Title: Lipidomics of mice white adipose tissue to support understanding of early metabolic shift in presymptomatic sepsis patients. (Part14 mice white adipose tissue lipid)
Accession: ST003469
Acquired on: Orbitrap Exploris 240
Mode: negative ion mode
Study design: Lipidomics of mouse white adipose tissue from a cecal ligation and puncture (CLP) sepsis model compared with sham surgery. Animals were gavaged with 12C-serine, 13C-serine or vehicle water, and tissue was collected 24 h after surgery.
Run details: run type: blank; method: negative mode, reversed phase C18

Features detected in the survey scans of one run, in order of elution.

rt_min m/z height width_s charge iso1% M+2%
14.97 884.482 2.5e4 26 - - -
14.97 661.839 2.4e4 17 - - -
14.97 479.869 2.3e4 16 - - -
14.98 369.905 3.0e4 26 - - -
14.98 285.853 2.5e4 24 - - -
14.98 227.796 2.4e4 20 - - -
14.99 293.885 2.7e4 67 - - -
14.99 722.279 2.6e4 26 - - -
14.99 879.213 2.4e4 5 - - -
15.00 420.068 2.3e4 12 - - -
15.02 656.815 2.5e4 11 - - -
15.02 686.773 2.3e4 7 - - -
15.03 304.941 2.3e4 67 - - -
15.04 230.900 2.4e4 21 - - -
15.05 628.873 3.1e4 76 - - -
15.06 776.433 5.7e4 3 - - -
15.06 696.651 3.0e4 9 - - -
15.07 306.937 2.3e4 29 - - -
15.09 740.677 5.1e4 9 1 57 -
15.09 757.670 3.8e4 9 - - -
15.09 636.824 2.6e4 19 - - -
15.09 244.888 2.5e4 35 - - -
15.09 315.041 2.3e4 37 - - -
15.10 484.834 2.5e4 51 - - -
15.11 631.820 3.3e4 19 - - -
15.13 770.687 2.8e4 7 - - -
15.13 213.870 2.4e4 14 - - -
15.14 741.341 2.4e4 18 3 122 -
15.16 638.832 2.4e4 5 - - -
15.17 526.854 2.4e4 9 - - -
15.18 672.858 2.4e4 8 - - -
15.19 734.307 2.6e4 24 - - -
15.21 806.626 3.2e4 18 - - -
15.21 308.918 2.5e4 33 - - -
15.26 366.905 2.8e4 51 - - -
15.28 594.842 2.4e4 13 - - -
15.29 317.965 2.4e4 66 - - -
15.29 491.830 2.3e4 32 - - -
15.31 754.693 3.4e4 5 1 66 -
15.31 699.807 2.5e4 7 - - -
15.31 662.830 2.3e4 17 - - -
15.33 784.703 5.6e4 7 - - -
15.33 734.828 3.2e4 33 - - -
15.33 203.845 2.6e4 27 - - -
15.34 272.959 3.1e4 16 - - -
15.34 774.674 3.1e4 7 - - -
15.34 497.846 2.5e4 20 - - -
15.34 848.812 2.3e4 24 - - -
15.36 517.112 2.3e4 43 - - -
15.37 646.855 2.6e4 33 - - -
15.37 290.873 2.5e4 30 - - -
15.37 348.879 2.4e4 22 - - -
15.38 530.866 4.0e4 153 - - -
15.38 343.910 2.4e4 36 - - -
15.39 878.216 3.0e4 26 1 66 -
15.39 420.068 2.3e4 18 - - -
15.39 227.796 2.3e4 5 - - -
15.40 647.795 2.8e4 9 - - -
15.40 695.793 2.4e4 36 - - -
15.40 615.843 2.3e4 6 - - -
15.40 317.892 2.3e4 28 - - -
15.41 780.825 3.3e4 83 - - -
15.42 453.866 2.4e4 10 - - -
15.44 331.979 2.6e4 11 - - -
15.44 564.148 2.6e4 35 - - -
15.46 763.576 3.1e4 34 - - -
15.46 264.934 2.3e4 15 - - -
15.46 574.848 2.3e4 8 - - -
15.47 724.871 2.8e4 8 - - -
15.47 724.802 2.8e4 61 - - -
15.47 546.182 2.6e4 46 - - -
15.48 724.682 4.2e4 6 - - -
15.48 400.783 3.1e4 9 - - -
15.48 656.814 3.0e4 22 - - -
15.49 769.711 5.2e4 5 - - -
15.49 758.679 3.3e4 14 - - -
15.50 785.702 4.0e4 7 - - -
15.50 702.809 2.8e4 22 - - -
15.51 322.872 2.6e4 14 - - -
15.51 727.813 2.5e4 14 - - -
15.51 525.144 2.4e4 11 - - -
15.51 469.000 2.3e4 8 - - -
15.52 348.879 2.4e4 6 - - -
15.53 637.833 4.1e4 37 - - -
15.53 259.897 2.7e4 97 - - -
15.53 227.967 2.7e4 15 - - -
15.53 443.865 2.5e4 66 - - -
15.54 884.482 3.3e4 39 - - -
15.54 243.947 2.3e4 6 - - -
15.55 489.213 2.6e4 4 - - -
15.55 485.883 2.5e4 6 - - -
15.55 466.161 2.3e4 10 - - -
15.57 512.878 2.9e4 28 - - -
15.57 705.820 2.8e4 62 - - -
15.58 565.834 2.9e4 34 - - -
15.61 500.141 3.5e4 12 - - -
15.61 633.821 2.8e4 28 - - -
15.62 459.883 2.7e4 14 - - -
15.63 355.158 2.8e4 37 - - -
15.64 886.481 2.5e4 23 - - -
15.64 384.862 2.4e4 30 - - -
15.64 432.865 2.4e4 17 - - -
15.65 458.129 3.2e4 4 - - -
15.66 760.775 2.7e4 5 - - -
15.68 506.861 2.8e4 47 - - -
15.68 492.361 2.7e4 82 - - -
15.68 738.697 2.6e4 7 - - -
15.68 478.390 2.5e4 19 - - -
15.69 735.844 2.4e4 35 - - -
15.70 782.724 4.7e4 7 1 39 -
15.70 711.838 3.2e4 25 - - -
15.70 772.695 2.3e4 4 - - -
15.71 740.846 2.5e4 5 - - -
15.72 326.904 3.4e4 49 - - -
15.73 786.842 3.1e4 62 - - -
15.73 812.733 2.9e4 12 - - -
15.73 698.796 2.5e4 12 - - -
15.74 804.197 3.7e4 5 1 75 -
15.74 628.873 2.9e4 58 - - -
15.75 879.214 2.8e4 72 - - -
15.76 375.877 2.9e4 13 - - -
15.76 412.809 2.6e4 20 - - -
15.77 391.887 3.3e4 13 - - -
15.77 695.793 2.6e4 10 - - -
15.78 773.809 2.5e4 10 - - -
15.78 434.892 2.4e4 29 - - -
15.78 305.899 2.4e4 26 - - -
15.80 284.925 3.7e4 78 - - -
15.80 585.823 2.9e4 8 - - -
15.80 951.233 2.7e4 9 - - -
15.80 420.899 2.5e4 16 - - -
15.82 306.937 2.3e4 20 - - -
15.83 724.872 2.4e4 17 - - -
15.84 547.856 2.7e4 6 - - -
15.84 206.994 2.7e4 18 - - -
15.85 752.712 4.7e4 4 1 59 -
15.85 589.841 3.4e4 15 - - -
15.85 369.904 3.0e4 32 - - -
15.86 864.728 3.1e4 5 - - -
15.86 656.813 2.8e4 39 - - -
15.86 952.234 2.6e4 40 - - -
15.86 387.097 2.3e4 77 - - -
15.88 813.731 3.5e4 13 - - -
15.88 786.710 2.6e4 8 - - -
15.88 369.127 2.3e4 12 - - -
15.89 591.837 3.4e4 102 - - -
15.89 873.611 3.3e4 18 1 66 -
15.89 634.822 2.4e4 23 - - -
15.90 805.623 5.6e4 72 - - -
15.90 588.827 3.4e4 23 - - -
15.90 376.903 2.9e4 28 - - -
15.90 334.897 2.6e4 16 - - -
15.90 367.892 2.4e4 14 - - -
15.90 526.854 2.3e4 34 - - -
15.92 500.140 2.7e4 20 - - -
15.92 299.905 2.6e4 12 - - -
15.93 663.844 2.4e4 16 - - -
15.94 391.886 2.7e4 12 - - -
15.94 515.114 2.5e4 20 - - -
15.95 806.626 3.8e4 38 - - -
15.95 894.511 2.7e4 55 - - -
15.95 388.891 2.4e4 23 - - -
15.96 430.860 2.8e4 18 - - -
15.96 574.849 2.8e4 57 - - -
15.96 363.942 2.6e4 69 - - -
15.96 432.864 2.4e4 23 - - -
15.98 308.917 3.2e4 38 - - -
15.98 657.825 2.5e4 6 - - -
15.99 355.158 2.9e4 58 - - -
16.01 792.789 2.6e4 13 - - -
16.02 766.728 3.2e4 9 - - -
16.02 951.234 2.4e4 17 - - -
16.05 810.756 3.2e4 7 - - -
16.05 213.870 2.3e4 6 - - -
16.05 437.892 2.3e4 16 - - -
16.06 760.776 2.6e4 22 - - -
16.06 802.815 2.6e4 7 - - -
16.07 366.905 2.9e4 51 - - -
16.07 331.979 2.4e4 58 - - -
16.08 730.816 2.9e4 8 - - -
16.08 489.830 2.4e4 17 - - -
16.09 609.558 2.5e4 8 - - -
16.09 662.831 2.5e4 9 - - -
16.09 727.812 2.5e4 19 - - -
16.09 773.808 2.4e4 15 - - -
16.09 422.230 2.4e4 39 - - -
16.09 803.832 2.3e4 26 - - -
16.10 387.875 2.8e4 41 - - -
16.10 399.927 2.3e4 42 - - -
16.11 495.847 2.8e4 46 - - -
16.11 466.161 2.5e4 41 - - -
16.12 523.850 3.2e4 46 - - -
16.12 702.810 2.5e4 26 - - -
16.14 342.051 2.3e4 5 - - -
16.15 689.845 2.7e4 17 - - -
16.15 342.824 2.6e4 72 - - -
16.15 383.143 2.4e4 5 - - -
16.17 559.818 2.8e4 15 - - -
16.17 562.823 2.4e4 10 - - -
16.19 491.830 2.3e4 55 - - -
16.20 524.867 2.8e4 18 - - -
16.20 350.928 2.4e4 5 - - -
16.21 780.745 4.2e4 5 - - -
16.21 824.770 3.9e4 6 - - -
16.21 854.829 3.2e4 11 - - -
16.21 305.899 3.1e4 17 - - -
16.21 453.867 2.5e4 37 - - -
16.25 400.783 2.7e4 47 - - -
16.26 236.929 3.3e4 6 - - -
16.26 295.955 2.9e4 77 - - -
16.26 740.846 2.6e4 3 - - -
16.27 475.175 2.4e4 22 - - -
16.29 284.899 3.5e4 32 - - -
16.30 524.867 2.8e4 16 - - -
16.30 630.810 2.4e4 33 - - -
16.31 520.839 2.4e4 7 - - -
16.31 488.886 2.4e4 15 - - -
16.32 659.825 3.0e4 45 - - -
16.32 854.829 2.7e4 20 - - -
16.32 701.809 2.5e4 10 - - -
16.32 206.994 2.4e4 23 - - -
16.33 506.861 3.2e4 3 - - -
16.33 262.892 2.8e4 4 - - -
16.33 704.812 2.3e4 15 - - -
16.34 322.904 2.9e4 17 - - -
16.34 225.025 2.7e4 71 - - -
16.34 838.785 2.6e4 8 - - -
16.36 794.760 2.7e4 3 - - -
16.36 584.206 2.5e4 24 - - -
16.36 494.835 2.4e4 13 - - -
16.37 505.137 5.1e4 7 - - -
16.37 500.141 3.4e4 15 - - -
16.37 265.850 2.6e4 32 - - -
16.39 369.904 3.1e4 45 - - -
16.40 828.762 2.6e4 11 - - -
16.40 453.867 2.3e4 16 - - -
16.41 946.653 2.6e4 7 - - -
16.43 725.814 2.6e4 9 - - -
16.44 384.862 2.4e4 11 - - -
16.45 952.234 2.6e4 11 - - -
16.47 339.915 4.1e4 16 - - -
16.47 686.774 2.8e4 5 - - -
16.47 317.892 2.7e4 17 - - -
16.47 458.866 2.5e4 13 - - -
16.48 525.867 2.4e4 9 - - -
16.49 657.828 2.9e4 20 - - -
16.50 422.230 2.4e4 21 - - -
16.51 724.802 2.8e4 44 - - -
16.51 515.114 2.6e4 20 - - -
16.53 808.775 3.1e4 9 - - -
16.53 805.196 2.4e4 20 - - -
16.54 517.112 2.5e4 21 - - -
16.55 559.818 2.7e4 10 - - -
16.55 666.060 2.5e4 23 - - -
16.55 296.951 2.5e4 12 - - -
16.55 585.826 2.4e4 13 - - -
16.55 879.666 2.4e4 5 - - -
16.56 701.809 2.6e4 11 - - -
16.58 702.809 2.5e4 8 - - -
16.58 243.947 2.3e4 5 - - -
16.59 228.963 2.7e4 10 - - -
16.60 231.871 2.6e4 35 - - -
16.60 315.075 2.5e4 8 - - -
16.61 782.831 2.5e4 42 - - -
16.61 698.797 2.3e4 9 - - -
16.61 446.849 2.3e4 6 - - -
16.61 521.854 2.3e4 25 - - -
16.62 618.787 2.6e4 18 - - -
16.63 524.867 2.9e4 35 - - -
16.63 556.874 2.5e4 16 - - -
16.64 494.245 2.8e4 44 - - -
16.64 443.865 2.6e4 36 - - -
16.64 383.143 2.4e4 23 - - -
16.64 225.798 2.4e4 35 - - -
16.64 494.835 2.3e4 6 - - -
16.66 218.934 2.5e4 14 - - -
16.66 254.101 2.4e4 7 - - -
16.67 458.129 2.6e4 23 - - -
16.67 760.776 2.4e4 6 - - -
16.67 611.831 2.4e4 5 - - -
16.67 412.809 2.4e4 20 - - -
16.71 598.854 4.6e4 135 - - -
16.71 566.836 2.7e4 18 - - -
16.71 763.779 2.5e4 11 - - -
16.73 740.845 2.5e4 12 - - -
16.74 854.829 3.0e4 23 - - -
16.75 311.944 4.0e4 109 - - -
16.75 735.844 2.8e4 27 - - -
16.75 356.910 2.5e4 57 - - -
16.76 227.967 2.9e4 102 - - -
16.76 521.854 2.8e4 25 - - -
16.77 396.146 2.7e4 59 - - -
16.77 987.696 2.3e4 8 - - -
16.78 589.841 3.0e4 28 - - -
16.80 315.075 2.5e4 60 - - -
16.81 388.891 2.8e4 44 - - -
16.81 563.834 2.4e4 16 - - -
16.81 679.818 2.3e4 11 - - -
16.82 201.941 2.7e4 78 - - -
16.82 879.216 2.6e4 5 - - -
16.82 584.206 2.6e4 9 - - -
16.82 348.879 2.3e4 6 - - -
16.83 566.903 4.1e4 43 - - -
16.83 802.816 4.0e4 18 - - -
16.83 438.874 3.3e4 11 - - -
16.83 364.939 3.0e4 11 - - -
16.83 405.267 2.6e4 8 - - -
16.83 313.164 2.6e4 16 - - -
16.83 274.982 2.6e4 5 - - -
16.84 599.870 5.4e4 12 - - -
16.84 666.842 4.4e4 13 - - -
16.84 478.390 3.7e4 12 - - -
16.84 449.312 3.6e4 16 - - -
16.84 523.850 3.3e4 51 - - -
16.84 848.813 2.5e4 8 - - -
16.85 216.937 4.7e4 11 - - -
16.85 734.828 4.5e4 7 - - -
16.85 370.886 4.4e4 16 - - -
16.85 667.857 3.6e4 125 - - -
16.85 656.813 3.5e4 8 - - -
16.85 416.846 3.4e4 22 - - -
16.85 628.873 3.3e4 13 - - -
16.85 552.821 3.1e4 11 - - -
16.85 624.861 3.0e4 11 - - -
16.85 803.832 2.7e4 7 - - -
16.85 359.875 2.5e4 21 - - -
16.85 562.823 2.5e4 33 - - -
16.85 324.869 2.4e4 50 - - -
16.85 265.850 2.3e4 9 - - -
16.86 581.526 4.5e4 7 - - -
16.86 354.912 4.3e4 27 - - -
16.86 786.842 4.2e4 110 - - -
16.86 402.884 4.0e4 3 - - -
16.86 705.821 3.6e4 28 - - -
16.86 727.812 3.1e4 22 - - -
16.86 227.493 2.5e4 75 - - -
16.86 434.892 2.4e4 7 - - -
16.86 489.213 2.3e4 12 - - -
16.87 344.135 3.8e4 7 - - -
16.87 745.137 3.4e4 52 - - -
16.87 655.159 3.2e4 42 - - -
16.87 228.963 2.8e4 22 - - -
16.87 574.848 2.4e4 46 - - -
16.87 375.877 2.4e4 27 - - -
16.87 780.825 2.4e4 18 - - -
16.87 254.101 2.4e4 6 - - -
16.88 531.883 4.5e4 21 - - -
16.88 308.917 4.3e4 30 - - -
16.88 506.132 3.6e4 45 - - -
16.88 878.216 3.1e4 89 - - -
16.88 500.141 2.7e4 20 - - -
16.88 459.326 2.5e4 5 - - -
16.88 341.109 2.5e4 4 - - -
16.88 262.893 2.4e4 63 - - -
16.88 475.175 2.3e4 19 - - -
16.89 735.844 2.9e4 95 - - -
16.89 630.809 2.6e4 13 - - -
16.90 320.934 2.4e4 8 - - -
16.93 455.863 3.9e4 47 - - -
16.93 988.701 2.8e4 16 - - -
16.95 657.827 2.5e4 9 - - -
16.96 704.812 2.8e4 29 - - -
16.96 350.928 2.5e4 42 - - -
16.96 478.800 2.3e4 5 - - -
16.97 393.893 2.6e4 21 - - -
16.98 987.695 3.4e4 11 - - -
16.98 363.942 3.0e4 32 - - -
16.99 339.915 4.6e4 12 - - -
16.99 502.849 3.0e4 46 - - -
16.99 792.860 2.9e4 17 - - -
17.00 463.896 4.9e4 126 - - -
17.00 692.790 3.8e4 25 - - -
17.00 206.942 2.3e4 12 - - -
17.03 640.839 5.2e4 99 - - -
17.03 805.196 3.2e4 21 - - -
17.03 921.711 3.1e4 10 - - -
17.03 399.927 2.4e4 13 - - -
17.04 438.873 3.3e4 17 - - -
17.05 634.890 3.2e4 86 - - -
17.05 484.834 2.9e4 30 - - -
17.05 556.874 2.7e4 18 - - -
17.05 275.906 2.4e4 13 - - -
17.07 730.818 3.2e4 65 - - -
17.07 779.825 2.7e4 33 - - -
17.08 552.822 2.7e4 25 - - -
17.09 653.813 2.6e4 17 - - -
17.11 585.827 3.1e4 9 - - -
17.13 495.848 3.4e4 42 - - -
17.13 659.825 3.1e4 28 - - -
17.13 666.060 2.8e4 5 - - -
17.13 297.908 2.6e4 22 - - -
17.15 628.874 2.3e4 6 - - -
17.16 494.244 2.8e4 39 - - -
17.16 331.979 2.6e4 26 - - -
17.16 341.109 2.4e4 13 - - -
17.16 584.206 2.3e4 5 - - -
17.17 702.810 3.0e4 7 - - -
17.17 400.783 2.7e4 15 - - -
17.17 494.835 2.5e4 7 - - -
17.17 727.813 2.5e4 13 - - -
